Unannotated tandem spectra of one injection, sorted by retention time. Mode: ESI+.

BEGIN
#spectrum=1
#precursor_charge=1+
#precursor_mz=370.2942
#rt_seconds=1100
"m/e","Rel. Int."
"77.0649","1"
"79.1067","2"
"81.1084","10"
"95.1297","3"
"97.9617","10"
"116.0997","2"
"122.9963","100"
"125.0786","2"
"149.1087","1"
"154.0169","41"
"167.9776","2"
"172.2098","2"
"199.1096","21"
"203.2291","2"
"217.0298","7"
"219.0287","1"
"247.2602","2"
"273.1869","2"
"282.1561","2"
"287.1281","2"
"310.8939","2"
"311.9480","2"
"312.9063","1"
"328.0256","1"
"339.2361","11"
"342.4026","1"
"352.1055","6"
"353.2576","2"
END

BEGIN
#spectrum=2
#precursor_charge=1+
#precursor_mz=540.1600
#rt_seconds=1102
"m/e","Rel. Int."
"147.0655","22"
"149.0447","41"
"149.0623","19"
"150.0436","12"
"151.0415","33"
"221.0837","8"
"223.0797","13"
"225.0609","10"
"281.0510","27"
"282.0516","27"
"283.0481","100"
"284.0487","33"
"285.0456","41"
"299.0616","12"
"300.0615","14"
"301.0589","50"
"302.0588","18"
"303.0562","20"
"328.9615","11"
"330.9598","11"
"343.0148","13"
"345.0135","13"
"346.9737","9"
"348.9717","10"
"363.0254","7"
"417.0341","29"
"418.0349","19"
"419.0327","71"
END

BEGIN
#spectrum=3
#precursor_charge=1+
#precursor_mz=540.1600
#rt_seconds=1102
"m/e","Rel. Int."
"280.9945","4"
"282.0223","4"
"283.0014","13"
"284.0000","5"
"285.0598","7"
"300.2278","1"
"301.0903","3"
"302.1624","1"
"506.0840","5"
"507.0396","45"
"522.3134","13"
"523.0635","100"
"523.7889","1"
END

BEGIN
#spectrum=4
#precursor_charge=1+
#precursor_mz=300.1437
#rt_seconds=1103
"m/e","Rel. Int."
"106.0000","21"
"107.9952","14"
"138.1302","15"
"151.1452","11"
"164.9469","9"
"168.0572","9"
"171.8114","9"
"200.0677","59"
"201.2566","10"
"214.8020","15"
"215.9033","7"
"222.9468","15"
"241.0720","25"
"242.0452","10"
"254.0977","15"
"258.1689","10"
"258.8161","38"
"276.9680","5"
"282.2422","100"
"283.1337","70"
END

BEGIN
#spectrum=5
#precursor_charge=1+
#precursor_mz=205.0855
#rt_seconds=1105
"m/e","Rel. Int."
"104.0545","14"
"105.1341","1"
"109.1447","1"
"134.9320","3"
"145.1145","4"
"146.9123","11"
"148.9454","100"
"150.0087","1"
"158.8409","2"
"163.0705","7"
"164.0013","29"
"193.1864","6"
"195.0827","5"
"197.2190","2"
END

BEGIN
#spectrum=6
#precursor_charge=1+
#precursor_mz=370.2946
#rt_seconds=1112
"m/e","Rel. Int."
"81.0467","9"
"95.0326","7"
"98.1193","10"
"121.0646","3"
"123.0631","100"
"123.9457","2"
"154.0520","44"
"171.2108","1"
"172.1130","2"
"199.0794","25"
"216.2340","3"
"217.1938","13"
"227.1509","2"
"247.1938","3"
"287.3393","1"
"295.2348","1"
"310.7057","3"
"312.3076","1"
"314.3585","3"
"334.9202","1"
"339.2349","11"
"352.2846","4"
"353.2915","2"
END

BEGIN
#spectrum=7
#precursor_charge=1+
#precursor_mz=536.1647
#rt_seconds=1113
"m/e","Rel. Int."
"147.0655","20"
"149.0448","37"
"167.0552","3"
"207.0319","2"
"221.0842","13"
"223.0637","10"
"225.0427","3"
"239.0954","3"
"281.0510","100"
"299.0613","45"
"326.9655","14"
"341.0176","15"
"344.9758","11"
"355.0688","3"
"359.0281","7"
"415.0363","49"
"503.1071","3"
END

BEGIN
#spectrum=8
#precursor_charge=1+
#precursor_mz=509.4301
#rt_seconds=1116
"m/e","Rel. Int."
"123.1337","4"
"154.0645","31"
"356.2741","100"
"357.3210","3"
"403.3604","1"
"438.4027","2"
"449.3526","2"
"450.1953","1"
"478.3748","28"
"479.4477","1"
"490.6573","1"
"491.4656","4"
"492.5178","2"
END

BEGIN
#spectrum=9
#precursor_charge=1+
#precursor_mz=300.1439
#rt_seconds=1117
"m/e","Rel. Int."
"98.9219","12"
"158.8091","9"
"160.1688","21"
"164.9615","16"
"187.9970","30"
"207.0551","36"
"213.2511","11"
"215.0138","16"
"226.1869","15"
"228.9548","10"
"239.3037","25"
"242.1463","28"
"243.0113","21"
"257.2774","18"
"273.2629","39"
"282.3222","100"
END

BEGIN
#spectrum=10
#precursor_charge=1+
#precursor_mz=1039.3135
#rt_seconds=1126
"m/e","Rel. Int."
"327.3588","20"
"345.1713","26"
"637.5228","9"
"665.4063","12"
"670.0670","14"
"727.9418","16"
"844.7163","64"
"895.0071","14"
"897.7037","25"
"903.5550","16"
"908.3723","20"
"922.6053","36"
"924.3741","21"
"925.1144","33"
"940.3694","30"
"955.2650","100"
"958.0503","34"
"963.0026","8"
"967.8923","9"
"973.9470","16"
"980.5060","28"
"992.0693","12"
"995.9127","11"
"996.5939","25"
"1001.5132","53"
"1005.6816","28"
"1022.0184","21"
"1022.9234","28"
END

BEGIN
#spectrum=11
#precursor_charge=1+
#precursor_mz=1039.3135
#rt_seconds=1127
"m/e","Rel. Int."
"413.0866","19"
"713.1580","14"
"726.2377","20"
"753.4238","13"
"783.2377","17"
"887.3682","20"
"903.7316","39"
"919.6562","19"
"923.7399","12"
"939.7295","31"
"953.5583","65"
"954.9193","44"
"956.8568","52"
"966.9540","27"
"977.4674","21"
"978.0844","17"
"979.4338","31"
"981.1901","75"
"986.9219","51"
"990.7679","23"
"995.5988","16"
"996.9307","28"
"1003.2416","12"
"1003.8691","21"
"1019.7609","11"
"1021.4734","100"
"1022.1837","30"
"1029.4391","95"
END

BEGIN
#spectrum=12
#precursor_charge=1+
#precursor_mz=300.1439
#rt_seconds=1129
"m/e","Rel. Int."
"81.0393","10"
"127.0973","22"
"167.1834","7"
"177.0672","17"
"184.0933","51"
"198.9888","22"
"200.0455","10"
"210.1011","14"
"216.1304","12"
"236.7868","17"
"242.0187","14"
"245.2573","27"
"254.7384","14"
"258.0953","47"
"264.2000","33"
"282.3132","100"
"283.1287","61"
"284.0227","36"
END

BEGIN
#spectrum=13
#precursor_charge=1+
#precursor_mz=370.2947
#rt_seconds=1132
"m/e","Rel. Int."
"79.0551","2"
"81.0603","13"
"86.0649","1"
"95.0644","4"
"98.0526","10"
"122.9919","100"
"144.9866","2"
"154.1562","35"
"198.0757","2"
"199.0233","21"
"217.1249","15"
"233.1695","1"
"247.1923","2"
"254.9774","1"
"257.2133","2"
"282.1719","2"
"285.1888","1"
"309.2134","1"
"310.1763","1"
"314.2373","2"
"328.0925","2"
"339.2678","4"
"352.4338","3"
"353.2344","2"
END

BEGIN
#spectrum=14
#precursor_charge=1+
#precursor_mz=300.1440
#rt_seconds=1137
"m/e","Rel. Int."
"93.1246","26"
"97.1172","24"
"99.9610","15"
"102.1399","22"
"106.1108","31"
"107.0863","11"
"156.1856","9"
"200.0600","10"
"218.0441","14"
"240.1672","41"
"241.1619","55"
"242.0475","35"
"254.3003","6"
"257.8418","8"
"283.3255","100"
END

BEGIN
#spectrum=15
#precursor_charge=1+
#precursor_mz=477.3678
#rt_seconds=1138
"m/e","Rel. Int."
"135.0015","8"
"195.0983","15"
"256.9534","8"
"264.2884","6"
"292.1985","5"
"310.3736","14"
"335.3269","6"
"336.2461","9"
"337.3409","32"
"350.7986","12"
"356.0021","6"
"357.2512","18"
"370.7580","10"
"391.6904","8"
"392.8394","28"
"394.9305","7"
"403.3422","12"
"417.2107","14"
"418.0443","23"
"419.2311","25"
"421.2765","7"
"435.0822","8"
"441.2018","28"
"441.8680","6"
"450.4476","7"
"459.4136","87"
"460.3154","100"
"468.5021","16"
END

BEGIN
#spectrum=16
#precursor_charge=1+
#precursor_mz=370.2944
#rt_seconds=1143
"m/e","Rel. Int."
"79.0279","2"
"81.0616","14"
"95.0543","4"
"98.1107","13"
"121.0457","2"
"123.0631","100"
"123.9862","2"
"139.1846","3"
"151.1163","1"
"154.0867","51"
"185.1601","1"
"189.0630","3"
"199.1912","22"
"200.1148","1"
"215.1403","2"
"217.1052","8"
"217.8187","2"
"254.9028","2"
"273.2283","2"
"283.2040","5"
"285.0095","2"
"288.3565","1"
"310.6932","3"
"334.0325","1"
"339.1884","13"
"352.3311","6"
END

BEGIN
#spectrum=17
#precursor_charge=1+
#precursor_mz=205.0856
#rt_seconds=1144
"m/e","Rel. Int."
"104.0690","17"
"105.0557","7"
"121.0988","4"
"144.1703","4"
"144.9981","20"
"146.8619","4"
"148.9883","100"
"163.9362","37"
"178.0105","5"
"187.1269","12"
"188.0931","2"
END

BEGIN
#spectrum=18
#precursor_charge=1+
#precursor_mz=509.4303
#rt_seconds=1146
"m/e","Rel. Int."
"123.0188","3"
"154.0887","32"
"155.0320","1"
"253.1867","2"
"356.2451","100"
"357.2428","4"
"397.2991","1"
"425.0874","1"
"449.3937","2"
"450.4774","2"
"473.2953","1"
"478.3654","30"
"479.4564","2"
"491.3966","5"
"492.4324","2"
END

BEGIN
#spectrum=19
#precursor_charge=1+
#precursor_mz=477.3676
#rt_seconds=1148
"m/e","Rel. Int."
"123.0781","5"
"192.9869","4"
"197.1489","5"
"205.1935","5"
"224.9917","11"
"263.2491","4"
"264.1919","4"
"265.2473","12"
"270.1416","5"
"305.1729","6"
"310.1711","11"
"337.0738","24"
"342.9216","4"
"344.9166","6"
"356.9766","19"
"358.9604","12"
"360.8721","9"
"392.7332","14"
"417.1878","34"
"418.4358","21"
"419.4331","7"
"420.1505","7"
"435.0264","6"
"441.4213","31"
"459.3727","41"
"460.2679","100"
"461.4617","10"
"468.8117","12"
END

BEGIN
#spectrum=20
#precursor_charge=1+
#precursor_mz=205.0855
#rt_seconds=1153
"m/e","Rel. Int."
"104.0704","16"
"149.0816","6"
"163.9687","14"
"191.8268","6"
"205.0860","100"
END

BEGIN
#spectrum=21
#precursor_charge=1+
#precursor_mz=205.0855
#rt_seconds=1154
"m/e","Rel. Int."
"105.0666","5"
"109.0237","1"
"143.0819","2"
"145.0391","8"
"147.1142","3"
"149.0625","100"
"163.8659","37"
"177.1659","2"
"187.1397","8"
END

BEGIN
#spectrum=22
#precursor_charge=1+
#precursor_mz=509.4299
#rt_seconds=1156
"m/e","Rel. Int."
"123.0357","4"
"154.0500","29"
"281.2892","1"
"293.1039","1"
"356.2096","100"
"357.2527","3"
"367.1054","2"
"424.2368","2"
"438.3760","3"
"449.3079","2"
"473.3273","2"
"478.3060","32"
"479.3048","4"
"489.8400","2"
"490.4725","1"
"491.2868","6"
"492.5402","3"
"501.1683","1"
END

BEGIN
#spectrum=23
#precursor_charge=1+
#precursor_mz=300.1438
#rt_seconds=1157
"m/e","Rel. Int."
"104.9315","40"
"106.0417","12"
"137.0900","6"
"162.8770","7"
"200.1506","13"
"236.0331","25"
"240.1691","30"
"241.0703","35"
"241.9871","27"
"255.2303","11"
"256.9339","42"
"259.1056","55"
"264.9275","12"
"281.2245","12"
"282.2685","84"
"283.2804","100"
END

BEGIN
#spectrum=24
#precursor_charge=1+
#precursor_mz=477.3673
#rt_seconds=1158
"m/e","Rel. Int."
"225.9964","5"
"233.1802","6"
"247.8605","7"
"301.1028","5"
"317.1831","6"
"326.1967","9"
"337.1442","13"
"351.2478","5"
"352.9669","7"
"357.0662","7"
"361.1740","6"
"361.9334","7"
"366.8386","6"
"379.3248","11"
"389.1455","6"
"390.9269","8"
"391.9778","26"
"392.8174","8"
"406.4338","9"
"417.2758","38"
"419.7490","13"
"421.3315","7"
"434.1152","8"
"441.0864","8"
"445.4163","11"
"449.1085","6"
"459.3038","64"
"460.1863","100"
END

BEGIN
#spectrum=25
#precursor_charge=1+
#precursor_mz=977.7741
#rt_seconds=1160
"m/e","Rel. Int."
"441.4981","8"
"469.4755","9"
"589.8141","4"
"622.2698","7"
"625.2198","3"
"665.4787","4"
"699.5855","5"
"833.4618","4"
"841.5038","20"
"845.5325","7"
"859.9752","4"
"860.5819","9"
"861.5638","15"
"864.0683","3"
"887.6752","5"
"892.4062","9"
"893.5055","6"
"907.5987","5"
"908.8167","4"
"915.7516","5"
"917.7255","4"
"919.5819","10"
"920.5127","3"
"923.5463","5"
"941.7881","100"
"942.7700","6"
"959.3552","8"
"961.0283","6"
END

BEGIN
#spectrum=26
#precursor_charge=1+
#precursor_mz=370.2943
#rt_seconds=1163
"m/e","Rel. Int."
"81.0100","13"
"95.0674","4"
"98.0940","11"
"123.0017","100"
"149.0999","3"
"154.0921","40"
"175.0996","2"
"189.0952","2"
"197.9659","3"
"199.0799","34"
"216.9964","6"
"217.7722","2"
"219.2333","1"
"243.2907","2"
"247.2318","2"
"259.2038","2"
"283.0760","1"
"288.2010","1"
"293.2580","1"
"295.2707","2"
"296.3102","1"
"310.2689","4"
"312.2260","1"
"324.3047","6"
"335.3195","2"
"339.2413","5"
"352.2380","5"
"353.2234","2"
END

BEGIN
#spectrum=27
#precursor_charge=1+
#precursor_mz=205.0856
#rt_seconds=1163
"m/e","Rel. Int."
"97.9317","5"
"104.0704","16"
"105.0739","8"
"162.0467","7"
"163.9680","10"
"173.1695","6"
"196.2123","6"
"205.0863","100"
END

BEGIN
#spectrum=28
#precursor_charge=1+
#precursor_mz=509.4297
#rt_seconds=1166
"m/e","Rel. Int."
"123.0212","4"
"154.1042","25"
"185.0917","1"
"356.1809","100"
"357.1733","9"
"397.2399","2"
"424.7281","2"
"449.2224","2"
"450.2819","1"
"451.1718","1"
"465.8545","1"
"478.2908","24"
"479.2487","3"
"490.6867","2"
"491.3396","3"
"492.3658","2"
"500.4422","1"
END

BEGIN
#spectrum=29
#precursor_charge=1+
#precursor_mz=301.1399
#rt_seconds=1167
"m/e","Rel. Int."
"106.0873","8"
"111.1506","11"
"129.0764","17"
"155.1700","32"
"164.9133","10"
"170.9362","15"
"175.1007","11"
"182.8862","23"
"187.0862","21"
"201.1253","36"
"204.2105","29"
"205.1715","11"
"208.0489","11"
"215.0906","34"
"218.8406","17"
"228.1434","37"
"240.1935","79"
"240.9316","8"
"243.1488","27"
"245.0279","100"
"255.2094","44"
"257.9915","14"
"259.0905","19"
"265.1808","13"
"273.0590","21"
"283.1694","36"
END

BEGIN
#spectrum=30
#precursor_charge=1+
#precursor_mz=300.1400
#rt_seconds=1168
"m/e","Rel. Int."
"81.0667","21"
"106.0241","24"
"106.9757","11"
"151.1701","18"
"156.9807","23"
"159.0953","13"
"160.0906","24"
"160.9625","6"
"182.7828","6"
"198.9325","10"
"200.0157","13"
"212.1551","12"
"236.8521","7"
"240.2019","56"
"241.0445","17"
"242.7396","26"
"244.1035","13"
"244.9794","9"
"246.1373","5"
"253.0243","20"
"254.2813","28"
"257.8948","5"
"259.1765","12"
"268.0737","9"
"271.2471","31"
"282.3147","45"
"283.2317","100"
END

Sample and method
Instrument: LTQ Velos ETD
Study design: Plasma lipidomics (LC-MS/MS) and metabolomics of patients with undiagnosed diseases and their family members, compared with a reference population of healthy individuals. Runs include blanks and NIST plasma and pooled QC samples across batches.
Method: LC-MS/MS lipidomics, positive mode
Run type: blank
Data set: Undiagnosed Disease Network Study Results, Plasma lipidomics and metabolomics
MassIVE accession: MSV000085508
